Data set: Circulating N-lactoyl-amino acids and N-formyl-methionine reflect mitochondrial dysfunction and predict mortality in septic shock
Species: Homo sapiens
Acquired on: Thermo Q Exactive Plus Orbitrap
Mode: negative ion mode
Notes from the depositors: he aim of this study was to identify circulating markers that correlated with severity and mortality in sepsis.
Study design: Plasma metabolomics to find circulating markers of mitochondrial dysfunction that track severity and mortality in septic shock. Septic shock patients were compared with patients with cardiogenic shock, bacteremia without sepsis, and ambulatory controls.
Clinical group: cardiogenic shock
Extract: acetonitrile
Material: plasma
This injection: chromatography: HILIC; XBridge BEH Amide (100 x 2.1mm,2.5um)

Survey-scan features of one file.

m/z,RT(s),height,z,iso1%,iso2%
230.103,315,2.0e5,-,-,-
287.089,315,2.0e5,-,-,-
245.043,315,1.7e5,-,-,-
211.028,315,1.6e5,-,-,-
140.010,315,1.6e5,-,-,-
87.020,315,1.4e5,-,-,-
96.960,315,1.4e5,-,-,-
617.303,315,1.3e5,-,-,-
158.082,315,1.2e5,-,-,-
199.011,315,9.3e4,-,-,-
106.041,315,5.5e4,-,-,-
154.966,317,6.4e5,-,-,-
122.000,317,3.3e5,-,-,-
83.764,317,1.7e5,-,-,-
189.041,317,1.2e5,-,-,-
159.066,317,8.2e4,-,-,-
333.034,317,5.6e4,-,-,-
209.067,318,8.0e5,1,8,-
166.996,318,2.5e5,-,-,-
503.078,318,2.3e5,-,-,-
525.060,318,2.2e5,-,-,-
693.088,318,1.7e5,-,-,-
573.276,318,1.7e5,-,-,-
187.098,318,1.6e5,-,-,-
230.017,318,1.3e5,-,-,-
167.052,318,1.0e5,-,-,-
81.009,318,9.9e4,-,-,-
266.013,318,8.5e4,-,-,-
102.038,318,5.6e4,-,-,-
333.069,319,3.5e5,-,-,-
293.114,319,1.2e5,-,-,-
377.095,319,1.1e5,-,-,-
356.023,319,6.3e4,-,-,-
312.059,319,6.2e4,-,-,-
94.005,319,3.7e4,-,-,-
189.003,320,5.9e5,-,-,-
88.041,320,4.2e5,-,-,-
194.906,320,2.0e5,-,-,-
529.250,320,1.6e5,-,-,-
92.026,320,7.6e4,-,-,-
